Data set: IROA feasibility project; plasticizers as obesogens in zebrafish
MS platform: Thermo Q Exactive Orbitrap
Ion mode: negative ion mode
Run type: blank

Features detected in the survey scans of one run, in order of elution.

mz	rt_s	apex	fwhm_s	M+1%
175.062	926	8.0e3	2	-
428.208	926	6.4e3	2	-
93.007	926	1.4e4	5	-
123.056	926	9.7e3	5	-
104.025	926	8.5e3	2	-
220.147	927	2.3e4	3	-
870.555	927	7.0e3	4	-
249.964	928	8.1e3	4	-
502.850	928	6.3e3	3	-
406.866	928	7.3e3	6	-
212.979	928	5.8e3	5	-
870.543	929	7.1e3	6	-
154.037	929	8.4e3	5	-
309.146	929	6.0e3	4	-
176.843	931	8.5e3	14	-
867.409	931	6.1e3	1	-
512.879	932	7.8e3	6	-
826.568	932	6.6e3	3	-
123.902	933	9.5e3	2	-
186.078	933	1.2e4	1	-
138.067	933	1.1e4	3	-
175.062	933	1.1e4	1	-
105.046	933	9.1e3	12	-
172.063	933	8.4e3	1	-
125.036	933	8.4e3	2	-
161.047	933	7.4e3	1	-
162.067	933	7.3e3	2	-
135.068	933	6.9e3	1	-
121.041	933	6.8e3	3	-
191.058	933	6.8e3	2	-
82.041	933	6.2e3	2	-
177.078	933	6.0e3	2	-
636.828	934	7.3e3	2	-
829.579	935	2.7e4	9	-
813.582	936	8.2e3	3	-
568.840	936	8.0e3	18	-
491.181	936	5.9e3	3	-
954.236	936	5.9e3	5	-
839.601	936	7.9e3	13	-
262.976	936	6.2e3	2	-
953.230	936	9.5e3	18	-
113.036	936	6.2e3	3	-
104.025	937	7.0e3	1	-
309.146	937	6.8e3	3	-
90.009	937	8.0e3	4	-
82.029	937	7.8e3	2	-
173.082	937	7.3e3	2	-
83.036	937	1.0e4	15	-
297.244	938	7.5e3	3	-
168.031	938	5.9e3	4	-
92.007	939	3.4e4	61	-
166.040	940	9.6e3	12	-
90.998	940	8.5e3	3	-
852.579	940	6.3e3	6	-
130.041	940	4.9e4	4	-
131.036	940	3.5e4	4	-
122.036	940	3.4e4	2	-
163.063	940	2.9e4	2	-
136.051	940	2.9e4	5	-
121.052	940	2.7e4	3	-
124.052	940	2.7e4	3	-
134.036	940	2.4e4	8	-
132.057	940	2.4e4	4	-
571.111	940	2.2e4	3	42
148.052	940	1.8e4	4	-
107.025	940	1.6e4	1	-
123.057	940	1.4e4	4	-
171.067	940	1.4e4	4	-
90.009	940	1.3e4	1	-
159.067	940	1.3e4	2	-
104.025	940	1.2e4	1	-
147.067	940	1.2e4	4	-
175.062	940	1.1e4	1	-
82.029	940	1.1e4	1	-
158.047	940	1.0e4	7	-
97.040	940	9.8e3	3	-
134.072	940	9.5e3	2	-
144.057	940	9.5e3	1	-
186.079	940	8.9e3	1	-
172.063	940	8.7e3	5	-
123.902	940	8.5e3	2	-
95.025	940	8.4e3	3	-
138.067	940	8.0e3	2	-
82.041	940	7.3e3	3	-
191.058	940	7.2e3	2	-
225.025	940	7.1e3	2	-
80.025	940	7.1e3	1	-
198.078	940	7.0e3	3	-
135.031	940	6.9e3	4	-
184.063	940	6.9e3	1	-
140.046	940	6.4e3	1	-
169.052	940	5.9e3	1	-
189.078	940	5.9e3	3	-
581.138	941	4.3e4	3	53
241.055	941	4.1e4	3	15
91.022	941	3.4e4	3	-
297.047	941	1.3e4	4	34
108.020	941	1.3e4	4	-
285.065	941	1.3e4	3	-
149.047	941	1.1e4	4	-
224.028	941	1.0e4	3	-
161.047	941	6.6e3	4	-
150.067	941	9.2e3	3	-
536.179	941	5.9e3	3	-
941.203	942	7.5e3	11	-
94.925	942	1.3e4	54	-
121.040	942	6.3e3	4	-
111.020	942	5.9e3	6	-
656.882	942	5.9e3	3	-
952.240	943	1.1e4	16	-
82.971	943	1.1e4	3	-
500.852	944	8.6e3	22	-
870.543	944	5.9e3	9	-
137.024	944	5.9e3	3	-
826.556	944	6.4e3	2	-
951.238	947	1.2e4	23	-
838.598	947	1.3e4	133	-
227.202	948	4.1e4	3	-
125.036	948	7.7e3	2	-
896.558	948	7.1e3	42	-
943.205	948	7.5e3	5	-
82.041	948	6.7e3	1	-
363.177	948	6.0e3	3	-
295.189	948	1.5e4	3	-
228.205	948	6.2e3	2	-
445.176	949	1.2e4	57	-
82.971	949	9.6e3	13	-
173.082	950	6.5e3	7	-
186.079	950	6.9e3	3	-
134.047	951	7.5e3	3	-
134.072	952	6.4e3	2	-
95.025	952	6.9e3	5	-
83.036	952	1.0e4	7	-
90.009	953	6.2e3	2	-
456.208	953	6.1e3	2	-
144.031	954	9.3e3	11	-
158.047	955	1.1e4	5	-
401.925	956	5.9e3	1	-
829.585	957	2.2e4	2	-
455.206	958	1.8e4	86	-
83.036	958	8.6e3	3	-
491.180	958	5.9e3	2	-
84.990	959	9.6e3	19	-
297.243	959	7.7e3	3	-
154.037	959	7.5e3	3	-
175.062	959	7.1e3	2	-
113.036	959	6.4e3	5	-
457.184	959	3.4e4	5	31
144.057	959	7.0e3	1	-
177.078	959	6.2e3	1	-
534.183	959	5.8e3	2	-
893.408	960	1.4e4	96	-
82.041	960	7.3e3	6	-
502.849	960	6.5e3	2	-
490.185	960	6.6e3	3	-
82.971	960	1.0e4	33	-
138.860	961	6.3e3	3	-
142.982	962	9.0e3	44	-
172.063	962	6.5e3	2	-
262.976	962	6.8e3	3	-
423.177	962	6.1e3	5	-
474.852	963	6.7e3	2	-
620.855	963	7.2e3	18	-
375.274	964	1.1e4	3	22
498.214	964	8.2e3	9	-
137.024	964	7.6e3	4	-
365.246	964	1.4e4	4	27
173.082	964	7.7e3	13	-
83.036	965	9.6e3	7	-
253.217	965	2.7e4	3	16
128.959	965	6.1e3	3	-
456.208	965	6.1e3	4	-
127.015	966	6.8e3	6	-
112.955	966	8.1e3	164	-
562.896	966	1.5e4	70	-
104.025	967	6.3e3	6	-
138.067	967	1.0e4	6	-
90.009	967	7.6e3	3	-
80.025	967	5.9e3	3	-
95.025	968	9.0e3	4	-
326.903	968	6.6e3	7	-
156.057	968	5.9e3	1	-
134.072	968	8.1e3	4	-
121.052	969	2.5e4	28	-
123.056	969	1.4e4	7	-
186.079	969	1.0e4	2	-
646.859	969	6.9e3	8	-
512.879	970	7.8e3	12	-
265.951	970	6.0e3	1	-
870.544	971	7.0e3	4	-
90.009	971	6.8e3	2	-
386.197	972	2.5e4	3	24
168.989	972	7.6e3	8	-
406.866	972	6.5e3	5	-
917.346	972	6.1e3	2	-
870.555	972	6.1e3	2	-
523.154	972	1.9e4	5	-
525.152	973	1.0e4	5	38
550.171	974	9.4e3	5	41
145.052	974	3.9e4	11	-
110.036	974	2.7e4	23	-
122.036	974	2.7e4	3	-
279.233	974	1.7e4	3	26
148.052	974	1.5e4	11	-
147.067	974	1.4e4	2	-
171.067	974	1.3e4	8	-
108.020	974	1.2e4	11	-
149.047	974	1.1e4	1	-
107.025	974	1.0e4	11	-
161.047	974	7.7e3	1	-
138.067	974	7.6e3	8	-
134.072	974	7.4e3	2	-
524.155	974	6.8e3	3	-
82.029	974	6.8e3	3	-
191.058	974	6.0e3	1	-
159.067	974	1.2e4	8	-
816.573	974	6.2e3	3	-
177.078	974	5.8e3	4	-
83.036	975	9.8e3	8	-
477.166	975	7.4e3	5	-
896.559	975	6.9e3	1	-
813.582	976	8.9e3	26	-
186.079	976	7.8e3	1	-
150.067	976	7.8e3	1	-
175.062	976	7.4e3	3	-
172.062	976	1.0e4	1	-
241.218	976	6.4e3	2	-
83.036	977	8.9e3	3	-
125.036	977	7.8e3	5	-
90.009	978	9.6e3	2	-
104.025	978	8.0e3	3	-
97.040	978	7.4e3	8	-
407.204	979	1.1e4	8	-
127.051	979	6.6e3	3	-
839.601	980	7.4e3	16	-
283.264	981	4.8e4	8	21
351.252	982	1.1e4	7	-
104.025	982	6.1e3	2	-
829.585	982	2.4e4	5	-
297.243	982	8.5e3	3	-
184.984	982	6.1e3	4	-
113.036	983	6.8e3	3	-
135.031	983	6.9e3	2	-
102.949	984	6.5e3	8	-
426.922	985	1.9e4	120	-
134.072	985	7.3e3	3	-
186.079	985	8.3e3	4	-
150.067	985	8.1e3	2	-
121.041	985	5.9e3	2	-
90.009	985	7.5e3	2	-
125.036	986	6.7e3	2	-
159.067	988	1.1e4	7	-
186.079	988	1.1e4	2	-
173.082	988	7.7e3	4	-
135.068	988	6.5e3	2	-
162.067	988	6.4e3	2	-
123.902	988	8.1e3	6	-
82.029	989	6.0e3	5	-
175.062	989	8.3e3	2	-
90.009	989	1.2e4	1	-
93.008	989	1.4e4	14	-
636.826	989	5.9e3	3	-
150.067	990	8.5e3	1	-
144.057	990	8.1e3	3	-
121.041	990	7.1e3	3	-
147.067	990	8.9e3	3	-
187.098	990	8.3e3	3	-
241.218	992	8.1e3	3	-
326.903	992	6.4e3	3	-
786.563	994	7.3e3	5	-
134.072	994	6.1e3	2	-
92.007	995	3.1e4	5	-
498.214	995	8.2e3	7	-
894.410	995	8.6e3	15	-
494.912	996	1.9e4	106	-
385.938	996	6.1e3	8	-
499.211	996	3.1e4	153	-
317.951	996	7.7e3	24	-
136.910	997	5.9e3	4	-
416.895	997	1.5e4	116	-
222.850	997	6.1e3	4	-
855.597	997	6.0e3	2	-
501.209	998	7.8e3	16	-
434.862	998	7.6e3	11	-
726.542	999	7.3e3	14	-
833.611	1001	9.2e3	33	-
855.658	1001	1.9e4	41	-
474.852	1001	7.9e3	5	-
241.055	1001	1.5e4	23	9
91.022	1002	3.7e4	3	-
645.130	1002	3.0e4	3	60
166.040	1002	1.8e4	4	-
297.047	1002	1.7e4	3	28
211.046	1002	9.6e3	5	-
649.128	1002	8.5e3	2	-
418.892	1003	6.8e3	2	-
94.980	1003	9.9e3	45	-
138.987	1006	7.9e3	1	-
407.205	1006	7.9e3	5	-
429.303	1006	2.0e4	7	31
856.667	1006	1.2e4	26	-
138.860	1007	8.1e3	18	-
926.385	1007	1.2e4	33	-
917.346	1007	7.5e3	19	-
803.626	1007	7.8e3	14	-
578.867	1008	1.9e4	35	-
829.584	1008	1.9e4	7	-
228.994	1008	6.5e3	1	-
726.542	1008	7.8e3	2	-
105.001	1008	6.4e3	5	-
698.874	1009	6.2e3	2	-
92.007	1009	3.3e4	15	-
126.905	1009	9.3e3	25	-
240.928	1009	2.2e4	54	-
855.585	1009	6.5e3	4	-
138.019	1009	6.0e3	8	-
136.974	1009	6.7e3	3	-
896.558	1009	6.6e3	10	-
490.824	1009	6.5e3	12	-
554.865	1009	6.5e3	2	-
208.072	1009	6.4e3	1	-
942.368	1010	8.6e3	16	66
98.949	1010	8.4e3	1	-
453.926	1010	6.2e3	1	-
630.885	1010	1.1e4	3	-
803.195	1010	8.2e3	4	-
877.220	1010	6.1e3	2	-
374.906	1011	4.2e4	104	-
83.036	1011	1.5e4	27	-
172.941	1011	1.1e4	21	-
157.012	1011	1.2e4	47	-
813.582	1011	9.9e3	25	-
560.807	1011	6.8e3	7	-
181.977	1011	6.4e3	5	-
265.950	1011	7.6e3	5	-
855.597	1011	6.1e3	5	-
162.982	1011	4.6e4	117	-
118.992	1011	3.3e4	182	-
89.024	1011	2.3e4	256	-
558.809	1011	7.5e3	7	-
870.555	1011	6.0e3	3	-
442.893	1012	3.5e4	92	-
176.843	1012	1.2e4	24	-
308.917	1012	2.2e4	39	-
512.879	1012	1.2e4	22	-
896.571	1012	6.7e3	3	-
490.185	1012	6.1e3	5	-
376.902	1012	1.5e4	40	-
212.980	1012	7.8e3	13	-
297.047	1012	6.4e3	4	-
812.582	1013	1.7e4	98	-
927.376	1013	1.6e4	30	-
137.986	1013	1.1e4	126	-
502.849	1013	1.0e4	23	-
100.004	1013	6.8e3	12	-
688.846	1013	5.8e3	9	-
854.591	1013	1.5e4	43	-
128.959	1013	1.5e4	2	-
96.960	1013	9.1e3	16	-
132.031	1013	7.0e3	4	-
164.836	1013	6.6e3	4	-
121.944	1013	2.9e4	26	-
925.383	1013	2.2e4	42	-
500.853	1013	1.5e4	24	-
168.989	1013	9.8e3	21	-
492.820	1013	6.5e3	4	-
114.990	1013	2.4e4	446	-
298.887	1013	1.8e4	24	-
228.902	1013	1.6e4	23	-
484.881	1013	1.3e4	37	-
893.409	1013	1.2e4	13	-
510.880	1014	2.8e4	39	-
829.574	1014	1.9e4	8	-
94.925	1014	1.9e4	22	-
364.877	1014	1.8e4	23	-
366.874	1014	1.3e4	19	-
500.213	1014	1.1e4	40	-
112.955	1014	9.7e3	23	-
656.883	1014	7.3e3	12	-
628.795	1014	6.2e3	4	-
122.036	1014	6.0e3	3	-
879.591	1014	1.9e4	19	-
82.971	1014	1.6e4	24	-
178.842	1014	1.2e4	29	-
580.866	1014	7.9e3	9	-
108.020	1014	6.2e3	3	-
96.969	1015	3.2e4	30	-
92.007	1015	3.2e4	3	-
112.989	1015	2.7e4	3	-
588.895	1015	2.0e4	39	-
262.976	1015	7.7e3	16	-
174.002	1015	7.4e3	16	-
333.938	1015	1.0e4	9	-
94.980	1015	9.8e3	7	-
89.024	1015	2.3e4	7	-
87.008	1015	1.2e4	15	-
230.899	1015	1.1e4	26	-
880.594	1015	8.6e3	2	-
542.840	1015	7.6e3	3	-
444.893	1015	1.2e4	39	-
